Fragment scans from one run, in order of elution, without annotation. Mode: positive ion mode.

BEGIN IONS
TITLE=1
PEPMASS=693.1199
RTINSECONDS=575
693.1177 999
329.1542 66
123.0399 65
137.0555 51
181.0813 43
195.1002 36
255.1171 36
369.1835 33
193.0804 30
447.2935 28
89.0594 27
209.0745 27
563.3561 27
197.0752 26
691.3788 25
313.1517 25
253.1006 24
385.1848 24
175.1284 24
133.0836 23
311.1414 23
389.2479 23
325.1578 23
251.1212 22
387.1945 22
177.1104 21
267.1177 21
117.0896 21
207.0974 21
341.1469 21
139.0721 20
403.2174 20
237.1072 20
505.3249 20
87.0425 19
691.4982 19
END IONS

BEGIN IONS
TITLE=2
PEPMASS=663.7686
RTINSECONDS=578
663.7667 999
123.0402 74
197.0761 70
329.1526 51
137.0551 47
209.0783 40
195.0954 38
193.0805 36
181.0797 35
117.0895 33
447.2884 33
255.1151 32
123.0793 30
661.5320 29
211.0922 27
341.1537 26
133.0839 26
179.1062 23
495.2592 23
115.0742 22
389.2459 22
223.0906 21
237.1049 21
89.0584 21
113.0580 21
283.1113 20
323.1452 19
661.3416 19
183.0594 19
363.2005 19
345.1447 19
621.4031 19
661.4478 19
87.0420 18
279.1149 18
153.0510 18
END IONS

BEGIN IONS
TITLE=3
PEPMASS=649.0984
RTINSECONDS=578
649.0911 999
329.1526 112
123.0413 71
181.0801 70
255.1172 51
197.0753 50
117.0885 42
195.0973 41
341.1566 38
137.0565 38
647.5125 37
233.1709 36
645.5319 35
647.4472 35
211.0903 34
115.0742 34
389.2489 32
179.1045 32
647.3194 31
311.1402 31
193.0803 29
221.1146 28
646.5327 28
235.1270 27
505.3285 27
307.1455 26
447.2888 26
209.0770 26
251.1239 26
295.1508 26
179.0667 25
237.1062 24
165.0873 23
113.0587 23
175.1293 23
157.1189 23
END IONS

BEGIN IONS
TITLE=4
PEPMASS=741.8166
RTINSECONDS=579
741.8145 999
197.0749 52
123.0395 51
133.0844 46
89.0596 44
137.0563 35
739.3556 35
181.0819 32
193.0820 31
329.1544 30
195.0949 30
255.1195 28
251.1234 27
211.0907 25
223.0904 25
267.1191 25
117.0893 23
209.0749 23
237.1047 22
177.1079 22
385.1802 21
253.1000 20
387.1936 19
179.0643 18
183.0592 18
739.5023 17
157.1188 17
175.1300 17
147.0990 16
381.1852 16
179.1027 16
101.0600 15
443.2185 15
425.2130 15
87.0430 15
271.1159 14
END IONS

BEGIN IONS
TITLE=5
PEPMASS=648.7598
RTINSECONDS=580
648.7571 999
123.0401 83
329.1526 62
209.0760 51
137.0564 47
255.1182 44
181.0801 43
197.0770 41
195.0955 39
389.2497 31
117.0897 31
237.1062 31
341.1542 31
447.2866 31
345.1460 29
387.1915 27
193.0794 25
211.0907 24
645.5008 24
646.5092 24
505.3218 24
175.1290 24
251.1202 23
267.1190 23
645.5292 22
179.0991 19
385.1765 19
183.0618 19
271.1088 19
325.1599 19
99.0784 19
153.0481 18
439.2706 18
179.0648 18
587.4863 17
123.0773 17
END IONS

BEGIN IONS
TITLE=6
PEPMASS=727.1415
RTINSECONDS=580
727.1388 999
123.0402 73
137.0557 47
195.0959 44
133.0834 42
255.1152 30
253.1025 29
181.0807 29
237.1089 28
115.0739 26
209.0768 26
223.0899 25
197.0760 25
253.1350 23
295.1465 23
281.1353 22
381.1821 22
251.1207 20
177.1104 20
725.4667 20
193.0800 20
267.1168 19
325.1553 19
179.0671 19
271.1127 18
157.1235 18
725.3710 17
313.1577 17
175.1289 17
329.1551 16
353.1476 16
211.0911 16
163.0712 16
685.4288 16
89.0592 15
117.0891 15
END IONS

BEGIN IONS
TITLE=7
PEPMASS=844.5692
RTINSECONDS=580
844.5692 999
505.3288 25
621.4122 22
563.3699 19
447.2870 16
181.0809 14
679.4553 14
389.2452 14
186.1204 13
175.1301 12
737.4892 12
117.0880 12
123.0389 11
795.5322 11
89.0579 11
157.1009 11
197.0768 10
195.0982 9
233.1693 8
133.0835 8
157.1185 8
622.4125 8
255.1179 7
680.4513 7
237.1054 7
177.1093 7
331.2063 7
147.0983 7
137.0568 6
115.0738 6
223.0898 6
443.2228 6
738.4974 5
244.1619 5
448.2902 5
221.1104 5
END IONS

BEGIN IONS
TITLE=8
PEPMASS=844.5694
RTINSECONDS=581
844.5691 999
117.0895 17
505.3254 16
679.4542 16
389.2458 15
795.5313 15
447.2859 14
563.3745 14
737.4869 13
175.1304 13
621.4089 13
181.0797 11
123.0398 11
211.0920 11
186.1205 9
237.1041 9
197.0755 9
680.4520 9
157.1196 8
133.0834 7
255.1164 7
147.0988 7
137.0539 7
329.1533 7
209.0740 6
177.1093 6
99.0790 6
89.0596 6
841.5431 6
193.0805 6
564.3687 6
157.0983 6
115.0729 5
273.1812 5
790.5173 5
561.3530 5
END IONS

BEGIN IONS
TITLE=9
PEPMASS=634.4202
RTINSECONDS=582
634.4154 999
329.1522 137
123.0397 86
631.6510 63
197.0741 63
255.1179 57
181.0814 52
137.0553 51
631.5155 50
195.0951 45
237.1062 42
631.8995 36
631.4034 34
267.1156 32
209.0775 29
447.2828 28
313.1563 27
211.0924 27
109.0985 25
221.1109 25
117.0905 25
235.1233 24
139.0723 23
269.1334 22
295.1445 22
239.0849 21
632.1585 21
632.4433 20
389.2433 19
179.0650 19
183.0593 19
193.0802 19
632.5041 19
563.3738 18
253.1410 18
571.5054 17
END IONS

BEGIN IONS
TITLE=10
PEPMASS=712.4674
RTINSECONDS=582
712.4642 999
123.0400 51
197.0745 36
237.1044 35
137.0558 33
329.1504 33
211.0899 30
181.0806 30
133.0831 28
193.0809 28
89.0591 26
195.0960 25
209.0744 25
253.1018 24
179.1001 24
175.1287 24
397.1864 22
235.1270 22
353.1544 22
191.1216 20
117.0900 20
177.1105 19
403.1888 19
323.1408 19
255.1181 18
351.1719 18
165.0869 18
313.1549 18
115.0746 18
153.0500 17
709.4760 17
381.1838 16
251.1216 16
179.0662 16
267.1189 16
281.1335 15
END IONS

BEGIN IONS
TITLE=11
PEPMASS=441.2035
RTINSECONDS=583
123.0392 999
123.0777 433
197.0754 425
181.0811 420
209.0752 399
251.1213 383
237.1069 375
235.1278 365
177.0856 323
255.1184 279
137.0559 279
439.2212 278
109.0992 255
221.1095 236
193.0816 232
123.1155 228
179.1005 225
163.0696 210
283.1110 209
253.0992 207
311.1412 203
251.0862 196
195.0973 188
151.1454 188
223.0879 176
237.1440 174
179.0634 165
183.0599 145
253.1402 145
207.0958 135
205.0799 133
309.1582 133
121.0597 132
165.0492 128
441.2035 128
153.0502 125
END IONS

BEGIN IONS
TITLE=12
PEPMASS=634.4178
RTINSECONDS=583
634.4159 999
329.1518 166
123.0402 102
181.0780 82
197.0763 74
183.0581 67
255.1158 65
313.1584 64
631.5068 61
193.0810 60
137.0554 56
631.6544 54
223.0905 53
631.8977 52
179.1016 50
211.0936 45
195.0947 44
631.3983 43
179.0648 42
209.0770 40
345.1514 38
237.1056 36
632.4799 35
325.1552 34
632.5133 34
235.1262 32
309.1629 32
269.1321 32
323.1415 31
279.1519 29
253.1369 28
267.1165 28
505.3289 28
81.0314 27
137.0948 27
123.1144 26
END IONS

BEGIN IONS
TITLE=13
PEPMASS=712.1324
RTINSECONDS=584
712.1296 999
123.0390 52
197.0748 40
137.0552 38
209.0745 36
117.0890 33
181.0820 28
329.1533 26
175.1304 23
563.3629 22
195.0972 22
255.1188 22
221.1108 21
237.1056 21
123.0796 21
369.1858 20
403.1877 19
207.0944 19
267.1153 19
309.1286 19
385.1731 18
311.1400 18
295.1481 18
211.0915 18
179.0656 17
251.1194 17
193.0825 17
115.0732 17
235.1279 17
239.1213 16
447.2771 16
239.0811 16
265.0988 16
283.1098 16
407.2313 15
399.1885 15
END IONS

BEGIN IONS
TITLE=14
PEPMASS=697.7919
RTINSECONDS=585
697.7885 999
123.0388 66
137.0543 34
117.0889 30
209.0737 29
197.0759 29
181.0795 29
193.0793 28
255.1180 26
211.0907 26
123.0797 25
115.0735 23
271.1103 21
99.0796 20
175.1308 20
433.2743 20
267.1169 20
313.1623 19
389.2433 18
307.1472 18
195.0964 17
329.1519 17
341.1519 17
295.1490 17
381.1815 16
563.3708 16
133.0831 16
179.0660 16
695.3278 16
385.1785 16
505.3331 15
221.1089 15
186.1211 15
353.1859 14
335.1784 14
251.1233 14
END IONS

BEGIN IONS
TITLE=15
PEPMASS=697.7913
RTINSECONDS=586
697.7875 999
123.0393 59
117.0897 38
209.0751 38
447.2868 28
181.0800 27
255.1158 27
197.0774 26
137.0557 23
237.1073 22
381.1845 22
195.0972 22
211.0903 20
175.1321 20
425.2556 20
389.2464 20
133.0828 19
223.0906 19
369.1816 18
695.3493 17
251.1214 17
295.1458 17
341.1553 16
563.3650 15
267.1162 14
309.1644 14
253.1012 13
311.1403 13
235.1285 13
385.1823 13
329.1553 13
179.0651 12
325.1551 12
137.0937 12
397.1803 12
621.4045 12
END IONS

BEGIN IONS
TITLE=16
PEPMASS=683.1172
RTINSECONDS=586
683.1126 999
123.0402 46
117.0894 37
137.0553 35
253.1012 32
181.0803 31
237.1067 31
197.0756 27
255.1140 26
267.1169 24
115.0742 23
193.0800 22
175.1292 21
133.0844 21
195.0985 20
505.3294 20
209.0756 20
251.1233 20
179.0639 20
329.1562 19
313.1543 19
325.1558 19
679.6843 19
681.3344 18
233.1679 17
381.1833 17
311.1417 16
307.1474 16
223.0910 16
383.1636 16
351.1761 15
295.1447 14
447.2794 14
221.1132 14
621.4113 14
389.2422 13
END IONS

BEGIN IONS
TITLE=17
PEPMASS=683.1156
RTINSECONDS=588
683.1138 999
123.0404 59
255.1165 36
137.0550 35
197.0749 33
253.1020 28
175.1300 23
209.0746 23
329.1518 22
179.0645 21
223.0913 21
181.0811 20
193.0802 20
389.2445 20
195.0954 18
183.0609 18
133.0833 15
505.3241 15
157.1190 15
211.0914 15
117.0892 15
235.1270 14
461.2861 14
237.1056 13
381.1830 13
621.4041 13
271.1097 13
681.4216 13
123.0783 13
89.0585 13
374.2213 12
447.2826 12
323.1412 12
251.0863 12
681.3366 12
679.4484 12
END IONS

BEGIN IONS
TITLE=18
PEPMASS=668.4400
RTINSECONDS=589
668.4363 999
123.0401 58
137.0555 41
181.0805 35
195.0981 31
209.0732 28
117.0881 25
329.1523 23
237.1071 22
99.0802 22
255.1141 22
115.0742 20
175.1288 19
447.2841 18
233.1709 18
197.0771 17
666.4396 17
183.0596 17
389.2428 17
179.1030 17
235.1250 16
253.1366 16
223.0909 15
253.1027 15
323.1370 15
251.1195 14
505.3282 14
207.0951 14
193.0812 14
311.1425 14
313.1944 14
313.1563 13
341.1552 13
211.0930 13
409.2613 13
139.0702 12
END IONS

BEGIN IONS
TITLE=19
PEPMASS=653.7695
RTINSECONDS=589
653.7618 999
123.0398 120
137.0554 84
181.0805 84
329.1511 78
209.0740 58
195.0964 53
183.0610 47
123.0789 39
197.0754 38
175.1303 38
295.1483 38
99.0806 36
255.1184 35
221.1107 35
311.1443 34
179.1024 33
179.0658 32
193.0792 32
235.1275 32
109.1006 31
223.0919 31
369.1831 29
563.3696 28
237.1105 27
351.1705 27
391.2306 27
253.1006 26
325.1598 25
153.0476 25
117.0886 25
283.1114 24
337.1570 24
269.1292 24
281.1288 24
341.1484 23
END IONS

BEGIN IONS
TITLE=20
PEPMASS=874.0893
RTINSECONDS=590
874.0900 999
621.4103 22
872.5786 19
505.3267 17
447.2846 17
679.4518 16
737.4851 16
563.3660 16
117.0889 16
175.1307 14
389.2450 13
233.1720 12
123.0396 10
795.5336 10
137.0555 9
195.0953 9
796.5339 9
181.0812 8
197.0761 8
255.1147 8
186.1226 8
237.1057 8
853.5654 7
448.2885 7
89.0590 7
157.1005 7
193.0794 7
133.0831 7
871.6264 6
157.1209 6
209.0745 6
244.1614 6
331.2042 6
87.0420 6
END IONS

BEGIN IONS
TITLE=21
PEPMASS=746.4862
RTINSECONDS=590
746.4843 999
137.0547 49
197.0754 43
123.0398 42
133.0842 41
255.1176 37
181.0816 36
329.1527 35
237.1063 30
743.5978 26
89.0580 25
195.0978 24
177.1111 22
123.0785 20
251.1216 20
223.0907 19
267.1178 19
387.1962 19
281.0464 18
117.0882 18
425.2032 18
403.1879 17
157.1198 17
103.0734 17
744.6122 16
158.0916 16
385.1808 16
311.1419 15
209.0747 15
253.0985 15
383.1958 15
381.1829 15
235.1265 15
179.0661 15
186.1198 14
301.0567 14
END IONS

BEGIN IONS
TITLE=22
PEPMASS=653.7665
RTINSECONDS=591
653.7606 999
123.0397 72
237.1072 42
197.0749 39
447.2830 35
209.0736 33
329.1511 32
181.0794 32
255.1170 29
193.0796 26
211.0900 24
505.3262 23
223.0919 23
235.1258 23
99.0784 22
117.0894 22
389.2447 21
195.0952 20
97.0641 19
563.3694 19
311.1420 19
115.0738 19
137.0537 19
179.0647 18
621.3999 17
108.0838 17
99.0413 17
307.1499 16
221.1110 16
463.2841 16
409.2589 16
267.1162 15
651.3364 15
313.1562 15
113.0579 15
153.0512 14
END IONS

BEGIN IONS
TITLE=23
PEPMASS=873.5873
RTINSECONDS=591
873.5875 999
737.4930 20
505.3277 19
175.1299 18
563.3679 17
621.4069 16
447.2840 16
117.0897 15
679.4489 15
186.1204 14
389.2458 13
123.0398 12
795.5304 12
157.1204 9
99.0788 8
564.3669 8
680.4491 8
853.5660 8
195.0976 7
506.3264 7
622.4097 7
157.1002 7
233.1699 7
137.0551 7
181.0793 7
796.5394 6
133.0851 6
871.6135 6
871.4396 6
89.0575 5
871.3990 5
331.2014 5
311.1427 5
738.4932 5
448.2917 5
END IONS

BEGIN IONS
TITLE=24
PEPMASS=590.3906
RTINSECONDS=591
590.3893 999
587.4943 200
587.5361 166
588.5431 104
588.4926 86
123.0390 82
329.1517 66
255.1156 66
137.0547 58
197.0750 55
181.0814 50
211.0898 48
237.1049 42
587.4072 42
195.0951 41
389.2466 38
251.1208 36
193.0799 35
123.0777 34
529.4489 34
183.0602 33
253.1375 32
295.1472 31
235.1252 28
313.1581 27
179.0626 26
109.0993 25
271.1078 24
253.1013 23
505.3283 22
311.1404 22
207.0966 21
447.2904 21
309.1228 20
448.2907 19
209.0731 19
END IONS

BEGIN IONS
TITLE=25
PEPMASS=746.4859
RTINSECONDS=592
746.4843 999
197.0761 45
123.0390 38
137.0548 36
181.0817 34
329.1489 31
117.0891 30
133.0836 29
195.0963 27
385.1757 27
743.5881 26
193.0815 25
255.1161 23
211.0912 22
209.0750 21
177.1084 20
89.0582 20
271.1099 20
387.1925 20
99.0796 18
253.1336 17
311.1425 17
253.1040 17
175.1313 15
741.4573 15
367.1734 15
369.1799 15
147.0995 15
233.1731 15
313.1577 15
251.1216 15
251.0858 14
267.1167 14
293.1291 14
237.1069 14
399.1944 14
END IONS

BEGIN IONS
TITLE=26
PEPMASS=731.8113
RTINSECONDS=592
731.8093 999
137.0552 39
123.0395 38
329.1514 25
197.0745 25
133.0846 24
117.0893 23
237.1070 23
255.1162 23
89.0591 21
387.1953 20
729.5726 20
385.1747 20
147.0986 19
295.1478 19
195.0973 19
253.1013 18
181.0800 18
223.0921 16
443.2175 16
99.0781 16
729.6133 16
729.3839 16
183.0587 15
115.0723 15
251.1206 15
87.0425 14
729.5101 14
197.1113 14
157.1192 13
389.2400 13
205.1458 13
505.3025 13
211.0904 13
209.0753 13
341.1506 13
END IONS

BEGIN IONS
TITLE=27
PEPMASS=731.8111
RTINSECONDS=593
731.8085 999
123.0397 41
181.0813 39
209.0754 36
197.0749 33
137.0542 31
133.0830 31
89.0588 24
329.1527 22
255.1153 21
237.1044 20
729.5779 20
117.0889 19
195.0979 19
193.0808 17
387.1955 17
295.1469 17
447.2727 17
115.0739 16
235.1266 16
87.0437 15
369.1849 15
353.1509 15
433.2689 15
175.1287 14
211.0903 14
177.1091 14
271.1132 14
223.0916 14
415.1830 13
239.1343 13
427.2242 13
729.4036 13
397.1780 12
425.2036 12
341.1533 12
END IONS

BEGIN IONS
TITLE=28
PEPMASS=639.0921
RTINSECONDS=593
639.0861 999
123.0402 72
137.0547 58
197.0747 54
237.1057 45
181.0804 42
195.0952 41
209.0746 40
329.1531 36
211.0915 34
295.1460 34
307.1465 31
447.2874 28
193.0780 28
175.1283 28
179.0644 26
323.1408 26
505.3289 25
255.1181 25
123.0777 25
311.1404 25
309.1628 21
325.1544 21
293.1327 21
279.1152 20
389.2487 19
293.1674 19
221.1137 19
235.1287 19
347.1985 19
117.0900 18
99.0767 17
453.7896 17
535.3419 17
635.6527 17
637.2924 16
END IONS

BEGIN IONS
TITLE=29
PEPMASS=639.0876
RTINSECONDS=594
639.0851 999
123.0391 71
197.0739 57
209.0762 41
193.0800 35
237.1062 30
117.0884 27
313.1589 26
329.1490 25
447.2887 24
424.2615 23
181.0808 23
255.1171 23
137.0550 23
123.0801 22
505.3228 22
389.2429 21
637.3668 19
211.0881 19
395.2445 18
307.1472 18
139.0712 17
593.3784 17
223.0889 17
251.1229 17
323.1440 17
311.2899 16
349.1890 16
325.1555 16
179.0653 16
293.1652 16
335.1773 16
621.4099 15
330.1551 15
637.2891 15
351.2123 15
END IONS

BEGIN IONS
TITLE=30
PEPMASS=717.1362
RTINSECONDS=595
717.1332 999
123.0388 47
181.0793 41
197.0753 39
137.0540 36
715.5625 34
329.1517 29
195.0961 25
670.3966 24
255.1192 21
669.3956 20
175.1289 20
209.0768 20
237.1040 20
117.0888 19
251.1235 18
115.0726 18
89.0577 16
385.1775 15
177.1104 14
193.0800 14
211.0912 14
341.1505 14
403.1852 14
267.1160 13
239.0817 13
713.5494 13
357.1430 13
387.1922 13
133.0819 13
497.2648 12
223.0912 12
313.1568 12
715.4595 12
221.1096 12
702.3882 12
END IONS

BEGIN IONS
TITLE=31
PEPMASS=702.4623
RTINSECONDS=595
702.4576 999
123.0396 62
181.0809 52
137.0548 51
197.0751 48
255.1163 42
329.1503 41
699.5442 38
209.0749 38
193.0788 34
195.0964 29
117.0894 29
251.1237 28
385.1779 26
253.1000 26
397.1774 24
341.1510 24
237.1046 23
343.1679 23
309.1589 23
699.3364 22
387.1891 22
311.1386 21
369.1816 21
223.0928 21
115.0725 19
183.0606 18
357.1457 18
207.0966 18
269.1319 17
415.1889 17
157.1196 17
399.1920 17
175.1288 17
700.5438 17
267.1124 17
END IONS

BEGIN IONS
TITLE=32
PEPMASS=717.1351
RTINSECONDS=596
717.1337 999
123.0390 35
329.1508 35
197.0759 35
669.3921 32
670.3987 32
209.0759 29
137.0544 28
181.0800 27
255.1155 26
715.5525 21
447.2835 20
117.0888 20
89.0575 19
237.1064 19
702.3863 19
133.0821 17
195.0955 17
193.0790 16
175.1274 14
403.1873 14
115.0728 14
211.0891 13
713.5536 12
99.0792 12
311.1411 12
367.2073 12
253.1372 12
715.4551 12
393.2479 11
714.4634 11
385.1769 11
207.0961 11
267.1145 11
183.0599 11
177.1093 11
END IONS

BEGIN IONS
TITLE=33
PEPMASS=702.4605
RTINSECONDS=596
702.4579 999
123.0394 62
181.0784 43
197.0752 43
329.1508 39
137.0545 35
237.1047 33
209.0746 31
341.1542 27
117.0885 26
699.5455 25
255.1197 25
195.0959 23
387.1897 22
253.0991 22
267.1162 20
211.0875 20
369.1786 20
505.3289 18
133.0838 18
381.1790 18
193.0811 17
153.0488 17
343.1709 17
251.1201 17
269.1308 16
223.0910 16
311.1396 16
179.1029 15
239.1237 15
365.1844 15
115.0756 15
399.1907 14
281.1322 14
123.0803 14
271.1124 14
END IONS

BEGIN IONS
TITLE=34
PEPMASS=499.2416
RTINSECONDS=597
123.0396 999
181.0799 733
237.1051 472
209.0742 394
137.0535 389
255.1178 388
179.0633 376
195.0955 365
497.2642 317
309.1614 293
253.1006 266
223.0876 224
235.1270 219
295.1468 216
251.1198 215
267.1147 204
177.0840 201
179.1022 199
193.0781 198
221.1127 197
197.0755 191
121.0605 190
253.1350 185
164.0778 183
121.0999 181
251.0828 174
311.1419 174
293.1268 170
499.2455 169
183.0602 163
165.0497 162
211.0903 151
425.2011 146
237.1418 131
123.0764 125
205.0793 124
END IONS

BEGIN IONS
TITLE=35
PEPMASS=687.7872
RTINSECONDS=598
687.7824 999
685.5596 87
329.1526 53
255.1144 45
123.0390 44
181.0780 44
137.0549 43
685.4208 37
197.0745 35
195.0967 34
237.1051 29
179.0635 28
295.1462 26
193.0803 25
685.3436 25
385.1762 24
381.1800 24
235.1242 23
157.1171 22
175.1317 22
679.4479 22
627.5138 22
369.1793 21
209.0724 21
367.1754 20
311.1404 20
239.1168 20
253.0997 20
341.1495 19
345.1454 19
99.0786 19
447.2828 18
183.0583 18
505.3192 18
313.1550 17
325.1615 17
END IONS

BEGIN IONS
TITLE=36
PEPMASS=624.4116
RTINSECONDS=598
622.0172 999
539.9968 106
624.4109 97
477.9802 43
END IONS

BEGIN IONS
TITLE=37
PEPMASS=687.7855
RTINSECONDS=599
687.7824 999
329.1512 56
197.0741 50
123.0400 45
685.5562 42
137.0547 40
255.1169 38
181.0801 36
209.0741 30
179.0651 28
685.4221 27
237.1069 25
195.0954 24
193.0786 24
211.0895 23
117.0899 22
385.1743 22
175.1285 20
447.2880 19
157.1196 19
115.0741 19
179.1020 19
389.2441 17
311.1386 17
505.3295 16
183.0587 15
369.1833 15
381.1824 15
253.0990 15
123.0782 15
341.1537 14
133.0826 14
99.0795 14
235.1252 13
223.0894 13
621.4037 13
END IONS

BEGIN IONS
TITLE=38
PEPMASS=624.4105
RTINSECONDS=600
622.0173 999
539.9965 119
624.4104 75
477.9808 44
END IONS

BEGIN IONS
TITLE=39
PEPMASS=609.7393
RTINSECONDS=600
609.7346 999
123.0398 70
137.0543 43
181.0800 41
193.0802 35
209.0742 32
237.1057 28
267.1152 28
255.1125 28
295.1477 27
447.2836 27
117.0885 26
607.2933 26
197.0736 26
223.0890 25
563.3672 24
253.1006 22
341.1504 22
265.0981 21
313.1562 21
163.0708 21
211.0910 20
195.0956 19
505.3270 19
293.1335 18
389.2444 18
108.0841 17
367.1693 17
179.0644 17
307.1426 17
311.1397 17
279.1191 17
138.0627 17
323.1413 16
325.1562 16
121.0613 16
END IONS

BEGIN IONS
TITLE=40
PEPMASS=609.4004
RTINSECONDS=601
609.4002 999
123.0399 50
329.1503 31
447.2807 29
197.0748 26
181.0814 24
505.3237 21
137.0544 20
195.0956 19
237.1048 19
193.0815 19
389.2466 19
311.1389 16
409.2594 16
177.0865 15
607.2891 15
295.1427 15
255.1161 15
563.3690 14
251.1211 14
467.3015 14
117.0893 13
267.1153 13
351.1704 13
97.0635 13
409.7590 12
175.1292 12
313.1569 12
293.1658 12
235.1265 12
279.1154 12
309.1252 11
337.1564 11
121.0582 11
137.0953 11
207.0952 11
END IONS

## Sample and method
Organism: Mus musculus
Acquired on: maXis
Preparation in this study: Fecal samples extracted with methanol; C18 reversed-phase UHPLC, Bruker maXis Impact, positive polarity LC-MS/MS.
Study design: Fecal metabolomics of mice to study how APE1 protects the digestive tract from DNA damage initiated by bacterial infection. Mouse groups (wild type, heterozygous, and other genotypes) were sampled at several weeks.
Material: feces
Extract: methanol
Method: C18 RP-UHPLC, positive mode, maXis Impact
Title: SEED Mouse Fecal
